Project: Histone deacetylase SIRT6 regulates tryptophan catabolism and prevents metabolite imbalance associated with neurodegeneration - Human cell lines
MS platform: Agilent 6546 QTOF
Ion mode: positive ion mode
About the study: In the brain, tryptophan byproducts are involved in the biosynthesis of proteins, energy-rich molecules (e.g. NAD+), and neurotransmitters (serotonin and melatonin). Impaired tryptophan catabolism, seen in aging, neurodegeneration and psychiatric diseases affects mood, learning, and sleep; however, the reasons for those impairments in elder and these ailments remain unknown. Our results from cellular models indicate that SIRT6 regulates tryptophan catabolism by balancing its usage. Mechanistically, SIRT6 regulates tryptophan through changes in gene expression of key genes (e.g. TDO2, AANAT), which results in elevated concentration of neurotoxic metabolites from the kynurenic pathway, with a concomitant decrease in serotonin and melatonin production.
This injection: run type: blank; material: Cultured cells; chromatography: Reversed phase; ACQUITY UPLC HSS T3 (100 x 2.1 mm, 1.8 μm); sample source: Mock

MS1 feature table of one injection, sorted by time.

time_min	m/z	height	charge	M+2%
15.21	442.351	1.1e4	-	-
15.21	864.623	1.0e4	-	-
15.21	135.003	1.0e4	-	-
15.21	441.328	9.5e3	-	-
15.23	173.078	3.2e4	-	-
15.23	996.602	1.4e4	1	-
15.23	398.325	1.2e4	-	-
15.23	493.348	9.0e3	-	-
15.23	727.514	8.4e3	-	-
15.23	443.806	8.3e3	-	-
15.25	261.130	1.5e4	-	-
15.25	156.138	1.4e4	-	-
15.25	957.531	1.2e4	1	-
15.25	414.263	1.1e4	-	-
15.25	228.232	1.0e4	-	-
15.25	300.201	8.0e3	-	-
15.27	952.575	3.2e4	1	24
15.27	820.597	1.4e4	1	-
15.27	767.537	1.1e4	-	-
15.29	936.580	1.2e4	1	-
15.29	378.321	1.0e4	-	-
15.29	905.718	8.2e3	-	-
15.31	908.549	4.9e4	1	28
15.31	232.169	2.8e4	-	-
15.31	913.504	2.0e4	1	-
15.31	476.320	1.7e4	-	-
15.31	399.270	1.5e4	-	-
15.31	438.341	1.0e4	-	-
15.31	394.315	8.1e3	-	-
15.31	291.229	7.6e3	-	-
15.33	869.479	2.2e4	1	-
15.33	776.571	1.7e4	-	-
15.33	771.492	1.5e4	-	-
15.33	892.554	1.3e4	1	-
15.33	522.596	9.1e3	-	-
15.35	656.529	3.4e4	1	-
15.35	466.373	1.3e4	-	-
15.35	355.244	9.2e3	-	-
15.35	749.508	8.3e3	-	-
15.37	820.497	5.2e4	1	17
15.37	732.545	4.8e4	1	13
15.37	825.452	2.2e4	1	-
15.37	737.501	1.6e4	-	-
15.37	848.527	1.6e4	1	-
15.37	422.347	1.6e4	-	-
15.37	482.367	1.1e4	-	-
15.37	526.393	1.1e4	-	-
15.37	510.399	9.7e3	-	-
15.39	776.471	4.8e4	1	14
15.39	781.426	1.9e4	1	-
15.39	443.297	1.6e4	-	-
15.39	804.496	1.6e4	1	-
15.39	748.494	1.1e4	-	-
15.39	487.323	1.1e4	-	-
15.42	693.474	3.8e4	1	-
15.42	917.766	2.4e4	-	-
15.42	236.985	8.8e3	-	-
15.44	732.445	3.1e4	1	-
15.44	716.550	2.7e4	1	-
15.44	737.400	1.7e4	1	-
15.44	200.200	1.7e4	-	-
15.44	709.448	1.3e4	-	-
15.46	760.474	1.7e4	1	-
15.46	665.422	1.5e4	1	-
15.46	693.373	1.3e4	-	-
15.48	672.524	4.9e4	1	-
15.48	337.142	3.0e4	-	-
15.48	688.419	1.9e4	1	-
15.48	716.449	1.8e4	-	-
15.48	672.421	9.8e3	-	-
15.48	304.972	8.8e3	-	-
15.50	550.627	1.5e4	1	-
15.50	328.232	9.4e3	-	-
15.52	685.434	3.2e4	-	-
15.54	217.104	3.5e4	-	-
15.54	354.276	3.3e4	-	-
15.54	621.396	2.3e4	1	-
15.54	363.250	1.7e4	-	-
15.56	577.370	3.0e4	1	-
15.56	386.325	1.6e4	-	-
15.56	660.315	1.5e4	-	-
15.58	686.437	1.6e4	-	-
15.60	320.315	5.1e4	1	-
15.60	151.096	2.6e4	-	-
15.60	533.343	2.6e4	1	-
15.60	364.312	1.5e4	-	-
15.60	107.070	1.4e4	-	-
15.60	195.122	1.2e4	-	-
15.60	562.364	7.9e3	-	-
15.62	612.503	5.2e4	1	-
15.62	199.169	1.5e4	-	-
15.62	495.387	7.7e3	-	-
15.65	489.318	3.0e4	1	-
15.65	451.362	1.1e4	-	-
15.67	445.291	2.9e4	1	-
15.67	407.335	1.6e4	-	-
15.67	343.271	7.8e3	-	-
15.69	401.265	2.3e4	-	-
15.69	344.315	1.9e4	-	-
15.69	357.239	1.6e4	-	-
15.71	328.320	9.3e3	-	-
15.73	881.681	9.1e3	-	-
15.75	508.187	3.6e4	-	-
15.75	942.779	2.8e4	-	-
15.75	485.111	2.8e4	-	-
15.75	463.129	1.7e4	-	-
15.75	338.305	9.8e3	-	-
15.79	452.336	4.2e4	-	-
15.79	429.260	2.0e4	-	-
15.79	228.232	1.7e4	-	-
15.79	649.123	7.7e3	-	-
15.81	628.193	4.5e4	1	35
15.81	633.148	2.6e4	1	40
15.83	369.260	1.6e4	-	-
15.85	883.694	1.2e4	-	-
15.85	470.348	8.5e3	-	-
15.87	292.284	5.3e4	-	-
15.87	319.283	3.7e4	-	-
15.87	275.257	3.2e4	-	-
15.87	408.331	1.5e4	-	-
15.87	393.306	8.7e3	-	-
15.90	413.286	2.5e4	-	-
15.90	436.362	2.3e4	-	-
15.90	415.041	2.0e4	-	-
15.90	370.354	8.8e3	-	-
15.90	573.433	8.7e3	-	-
15.90	907.697	8.5e3	-	-
15.92	841.687	4.4e4	1	-
15.92	457.312	2.2e4	-	-
15.92	353.120	2.1e4	-	-
15.92	480.388	2.0e4	1	-
15.92	496.383	1.6e4	-	-
15.92	540.409	1.4e4	-	-
15.92	417.039	1.3e4	-	-
15.92	878.638	1.3e4	-	-
15.92	416.383	9.9e3	-	-
15.92	584.435	9.5e3	-	-
15.92	545.365	8.9e3	-	-
15.94	687.566	1.8e4	-	-
15.94	887.727	1.3e4	-	-
15.94	524.414	1.1e4	-	-
15.96	369.350	1.9e4	-	-
15.96	386.340	9.4e3	-	-
15.98	450.320	4.3e4	1	-
15.98	392.336	1.5e4	-	-
15.98	870.720	8.4e3	-	-
16.00	790.586	2.7e4	1	-
16.00	370.331	1.6e4	-	-
16.02	890.748	4.2e4	-	-
16.02	640.534	8.3e3	-	-
16.02	437.366	8.1e3	-	-
16.04	680.478	2.1e4	1	-
16.04	452.356	1.8e4	1	-
16.04	501.338	1.5e4	-	-
16.04	843.698	1.5e4	1	-
16.04	752.520	8.1e3	-	-
16.06	452.335	2.6e4	-	-
16.06	911.727	2.3e4	-	-
16.06	868.706	1.7e4	-	-
16.06	918.769	8.3e3	-	-
16.08	707.489	3.8e4	-	-
16.08	730.565	2.7e4	1	-
16.08	885.711	1.3e4	1	-
16.08	910.716	1.1e4	-	-
16.08	723.464	1.1e4	-	-
16.08	528.435	9.4e3	-	-
16.10	913.742	1.7e4	-	-
16.10	834.612	1.6e4	1	-
16.13	686.539	4.7e4	-	-
16.13	867.702	2.8e4	-	-
16.13	679.437	1.7e4	1	-
16.13	937.743	1.6e4	-	-
16.13	912.731	1.4e4	-	-
16.13	688.570	1.1e4	-	-
16.13	935.728	9.4e3	-	-
16.15	795.543	7.7e3	-	-
16.17	620.441	4.1e4	1	-
16.17	751.516	1.9e4	-	-
16.17	529.406	1.3e4	-	-
16.17	552.482	1.2e4	-	-
16.17	636.414	1.0e4	-	-
16.17	588.446	8.7e3	-	-
16.19	505.348	5.1e4	1	-
16.19	544.419	2.3e4	1	-
16.19	492.402	1.1e4	-	-
16.19	549.373	1.1e4	-	-
16.19	774.592	1.1e4	-	-
16.21	599.491	5.3e4	1	-
16.21	591.385	3.3e4	1	-
16.21	351.288	2.2e4	-	-
16.21	433.270	1.8e4	-	-
16.21	395.315	1.5e4	-	-
16.21	914.428	1.3e4	1	-
16.21	389.244	8.6e3	-	-
16.27	311.255	5.0e4	1	-
16.27	503.333	4.5e4	1	-
16.27	687.543	1.8e4	-	-
16.27	421.351	1.7e4	-	-
16.29	334.331	4.5e4	1	-
16.29	333.299	4.3e4	1	-
16.29	459.307	3.4e4	1	-
16.29	151.096	3.4e4	-	-
16.29	415.281	2.6e4	1	-
16.29	306.300	1.5e4	-	-
16.29	371.255	1.5e4	1	-
16.29	107.070	1.3e4	-	-
16.29	837.734	9.4e3	-	-
16.29	352.331	7.9e3	-	-
16.31	635.411	2.6e4	-	-
16.31	485.411	9.7e3	-	-
16.36	470.325	2.6e4	-	-
16.36	600.491	1.5e4	-	-
16.36	572.485	8.0e3	-	-
16.38	547.359	3.8e4	1	-
16.38	533.391	1.5e4	-	-
16.38	881.278	8.1e3	-	-
16.40	367.335	1.1e4	-	-
16.40	596.508	9.1e3	-	-
16.42	489.365	2.4e4	-	-
16.42	538.466	7.6e3	-	-
16.44	406.388	3.2e4	1	-
16.44	450.414	3.2e4	1	-
16.44	508.456	2.8e4	1	-
16.44	494.440	1.8e4	1	-
16.44	289.273	1.0e4	-	-
16.44	357.287	9.9e3	-	-
16.46	485.380	1.8e4	1	-
16.46	441.403	1.7e4	-	-
16.46	850.249	9.5e3	-	-
16.46	472.434	8.3e3	-	-
16.46	406.351	8.2e3	-	-
16.48	878.280	1.8e4	-	-
16.48	427.302	1.0e4	-	-
16.48	888.731	8.1e3	-	-
16.50	448.362	3.1e4	1	-
16.50	425.286	2.0e4	-	-
16.50	417.296	1.6e4	-	-
16.50	879.280	1.6e4	1	-
16.50	461.322	1.5e4	-	-
16.50	450.377	1.3e4	-	-
16.50	456.367	1.2e4	1	-
16.50	441.377	1.2e4	-	-
16.50	412.340	1.2e4	-	-
16.50	420.331	1.1e4	-	-
16.50	708.168	1.0e4	1	-
16.50	500.393	9.8e3	-	-
16.52	702.212	3.4e4	1	58
16.52	884.788	1.6e4	1	-
16.52	707.167	1.3e4	-	-
16.52	383.330	1.2e4	-	-
16.52	914.747	1.1e4	-	-
16.52	396.331	1.0e4	-	-
16.52	471.328	9.7e3	-	-
16.52	414.356	8.5e3	-	-
16.54	548.466	3.1e4	1	-
16.54	836.731	1.6e4	-	-
16.54	494.404	1.2e4	-	-
16.54	361.233	1.2e4	-	-
16.54	510.399	9.0e3	-	-
16.54	554.425	7.8e3	-	-
16.61	440.383	1.2e4	-	-
16.63	440.357	7.9e3	-	-
16.65	464.372	4.9e4	1	-
16.65	342.335	1.1e4	-	-
16.65	481.312	1.0e4	-	-
16.65	520.434	8.8e3	-	-
16.71	890.748	3.8e4	-	-
16.71	909.712	1.7e4	-	-
16.75	270.278	5.0e4	-	-
16.75	464.430	3.0e4	1	-
16.75	441.355	1.1e4	-	-
16.81	393.296	4.5e4	1	-
16.81	760.576	2.2e4	1	-
16.81	371.314	1.1e4	-	-
16.81	444.403	9.2e3	-	-
16.84	941.775	4.4e4	-	-
16.86	869.716	1.6e4	-	-
16.90	582.205	3.2e4	1	38
16.90	677.479	3.0e4	-	-
16.90	554.174	1.2e4	-	-
16.94	633.453	4.8e4	1	10
16.98	605.402	1.6e4	1	-
16.98	561.375	1.5e4	-	-
16.98	321.147	8.1e3	-	-
17.00	429.296	1.4e4	-	-
17.00	552.482	7.9e3	-	-
17.00	547.407	7.7e3	-	-
17.02	464.430	4.0e4	1	-
17.02	517.348	2.0e4	1	-
17.02	391.341	1.8e4	-	-
17.02	415.329	8.5e3	-	-
17.04	508.455	2.1e4	1	-
17.04	473.323	1.7e4	1	-
17.04	503.381	9.5e3	-	-
17.04	765.529	8.5e3	-	-
17.07	293.115	4.0e4	1	-
17.07	764.572	1.5e4	1	-
17.07	431.383	1.2e4	-	-
17.09	744.581	2.2e4	1	25
17.11	763.515	2.0e4	1	-
17.11	738.671	2.0e4	1	-
17.11	334.201	2.0e4	-	-
17.11	674.529	1.1e4	-	-
17.13	678.482	1.2e4	-	-
17.13	693.453	1.1e4	-	-
17.15	649.428	1.4e4	-	-
17.17	265.084	3.3e4	1	-
17.19	918.808	3.2e4	1	38
17.19	586.477	1.7e4	-	-
17.19	919.769	1.1e4	-	-
17.19	199.126	1.0e4	-	-
17.19	326.377	9.0e3	-	-
17.19	734.645	7.6e3	-	-
17.21	754.653	2.2e4	1	-
17.21	118.122	2.1e4	-	-
17.21	820.700	1.8e4	1	-
17.21	328.232	1.7e4	-	-
17.21	532.420	1.4e4	-	-
17.21	595.953	1.3e4	-	-
17.21	235.058	1.1e4	-	-
17.21	572.878	1.0e4	-	-
17.21	848.730	9.9e3	1	-
17.21	276.064	9.6e3	-	-
17.21	428.041	8.7e3	-	-
17.21	790.690	8.6e3	-	-
17.21	940.790	8.5e3	-	-
17.23	960.819	4.9e4	1	-
17.23	908.788	4.9e4	1	-
17.23	186.221	4.2e4	1	-
17.23	910.802	4.2e4	1	-
17.23	304.299	4.1e4	1	-
17.23	91.123	3.8e4	-	-
17.23	958.803	3.6e4	1	-
17.23	766.689	3.5e4	1	28
17.23	930.773	3.3e4	1	-
17.23	838.746	2.9e4	1	24
17.23	213.977	2.6e4	-	-
17.23	916.792	2.6e4	1	-
17.23	768.669	2.5e4	1	-
17.23	357.277	2.4e4	-	-
17.23	794.684	2.4e4	1	-
17.23	950.800	2.4e4	-	-
17.23	976.815	2.0e4	1	-
17.23	732.223	1.9e4	1	-
17.23	227.024	1.9e4	-	-
17.23	978.832	1.9e4	1	36
17.23	730.565	1.8e4	-	-
17.23	806.689	1.8e4	1	-
17.23	952.299	1.8e4	1	88
17.23	850.745	1.8e4	1	-
17.23	920.780	1.8e4	1	66
17.23	684.624	1.8e4	1	-
17.23	840.684	1.5e4	-	-
17.23	372.258	1.4e4	-	-
17.23	810.713	1.3e4	-	-
17.23	925.814	1.3e4	1	-
17.23	360.216	1.3e4	-	-
17.23	822.713	1.3e4	1	-
17.23	824.728	1.2e4	-	-
17.23	561.410	1.2e4	-	-
17.23	250.048	1.2e4	-	-
17.23	580.513	1.2e4	-	-
17.23	744.650	1.2e4	-	-
17.23	977.846	1.1e4	-	-
17.23	138.127	1.1e4	-	-
17.23	406.201	1.1e4	-	-
17.23	752.672	1.1e4	1	-
17.23	522.471	1.1e4	-	-
17.23	778.684	1.1e4	1	83
17.23	740.637	1.1e4	1	-
17.23	533.383	1.1e4	-	-
17.23	546.544	1.1e4	-	-
17.23	742.618	9.6e3	-	-
17.23	622.611	9.6e3	-	-
17.23	948.818	9.5e3	-	-
17.23	834.717	9.4e3	-	-
17.23	764.674	9.3e3	-	-
17.23	901.631	9.2e3	-	-
17.23	448.290	9.1e3	-	-
17.23	444.305	9.0e3	-	-
17.23	945.783	8.7e3	-	-
17.23	682.603	8.6e3	-	-
17.23	636.626	8.2e3	-	-
17.23	766.654	8.1e3	-	-
17.23	517.386	8.0e3	-	-
17.23	756.631	8.0e3	-	-
17.23	191.048	7.8e3	-	-
17.23	714.585	7.6e3	-	-
17.25	642.513	5.0e4	1	-
17.25	906.773	4.4e4	1	-
17.25	904.761	3.4e4	1	-
17.25	962.833	3.3e4	1	-
17.25	740.674	3.2e4	1	-
17.25	686.539	2.9e4	1	-
17.25	780.670	2.5e4	1	-
17.25	794.568	1.9e4	1	-
17.25	584.560	1.9e4	1	-
17.25	862.746	1.5e4	1	-
17.25	946.790	1.5e4	1	89
17.25	334.331	1.5e4	-	-
